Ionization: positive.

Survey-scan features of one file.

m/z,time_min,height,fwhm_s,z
475.395,17.29,1.3e2,4,-
405.323,17.29,1.2e2,18,-
583.594,17.29,1.2e2,11,-
659.518,17.29,9.5e1,6,-
673.638,17.29,8.8e1,4,-
434.369,17.29,7.9e1,5,-
700.218,17.29,7.6e1,7,-
719.553,17.29,6.5e1,5,-
352.309,17.29,5.7e1,4,-
418.329,17.29,5.0e1,6,-
707.719,17.29,4.8e1,4,-
513.418,17.30,1.4e2,30,-
682.611,17.30,1.3e2,4,-
704.698,17.30,1.3e2,11,-
595.485,17.30,9.4e1,6,-
584.608,17.30,9.4e1,6,-
434.379,17.30,7.0e1,4,-
805.629,17.30,5.7e1,6,-
732.736,17.30,5.6e1,4,-
920.714,17.30,5.1e1,7,-
553.548,17.31,1.7e2,15,-
525.512,17.31,1.7e2,28,-
668.611,17.31,1.7e2,9,-
688.530,17.31,1.2e2,3,-
460.381,17.31,1.0e2,21,-
718.716,17.31,8.5e1,8,-
732.572,17.31,7.1e1,6,-
705.690,17.31,7.1e1,3,-
512.517,17.32,1.7e2,47,1
597.615,17.32,1.1e2,16,-
683.584,17.32,1.1e2,6,-
625.538,17.32,1.1e2,4,-
569.581,17.32,1.1e2,13,-
711.604,17.32,9.2e1,4,-
457.350,17.32,7.4e1,10,-
790.590,17.32,6.8e1,5,-
750.523,17.32,6.3e1,3,-
430.331,17.32,6.1e1,2,-
427.399,17.32,5.8e1,8,-
458.371,17.32,5.8e1,14,-
760.585,17.32,5.6e1,4,-
999.282,17.32,4.2e1,3,-
526.438,17.33,1.8e2,7,-
559.491,17.33,1.6e2,18,-
449.387,17.33,1.5e2,13,-
425.382,17.33,1.0e2,8,-
689.548,17.33,1.0e2,3,-
486.410,17.33,9.9e1,4,-
693.510,17.33,9.1e1,4,-
489.335,17.33,8.1e1,4,-
716.708,17.33,7.0e1,3,-
500.527,17.33,4.5e1,3,-
641.550,17.34,1.3e2,5,-
948.726,17.34,9.1e1,6,-
721.571,17.34,8.9e1,7,-
525.408,17.34,7.1e1,3,-
349.296,17.34,4.3e1,4,-
690.673,17.34,1.5e2,4,-
702.544,17.34,1.5e2,25,-
701.609,17.34,1.5e2,4,-
909.656,17.34,1.1e2,3,-
541.443,17.34,1.0e2,7,-
383.343,17.34,8.8e1,11,-
918.703,17.34,8.6e1,7,-
639.660,17.34,8.4e1,5,-
539.437,17.34,8.2e1,3,-
217.112,17.34,7.5e1,7,-
740.673,17.34,7.1e1,3,-
681.706,17.34,5.1e1,4,-
613.529,17.35,1.7e2,10,-
530.466,17.35,1.6e2,7,-
455.402,17.35,1.4e2,5,-
417.320,17.35,1.3e2,32,-
638.552,17.35,1.0e2,5,-
689.670,17.35,9.3e1,4,-
612.170,17.35,8.0e1,3,-
653.676,17.35,7.5e1,3,-
403.307,17.35,6.8e1,13,-
354.296,17.35,6.4e1,10,-
533.366,17.35,6.3e1,3,-
543.459,17.36,1.6e2,11,-
445.326,17.36,1.6e2,8,-
904.700,17.36,1.5e2,7,1
746.575,17.36,1.2e2,14,-
764.532,17.36,9.9e1,11,-
625.533,17.36,9.9e1,3,-
471.370,17.36,9.8e1,20,-
541.559,17.36,8.0e1,5,-
570.602,17.36,7.6e1,8,-
431.341,17.36,7.5e1,7,-
860.659,17.37,1.7e2,5,-
357.267,17.37,1.5e2,25,-
497.482,17.37,1.1e2,10,-
583.490,17.37,1.1e2,4,-
446.359,17.37,8.3e1,5,-
412.390,17.37,8.1e1,14,-
472.389,17.37,7.5e1,10,-
758.597,17.37,7.0e1,4,-
406.344,17.37,6.9e1,9,-
750.538,17.37,6.8e1,3,-
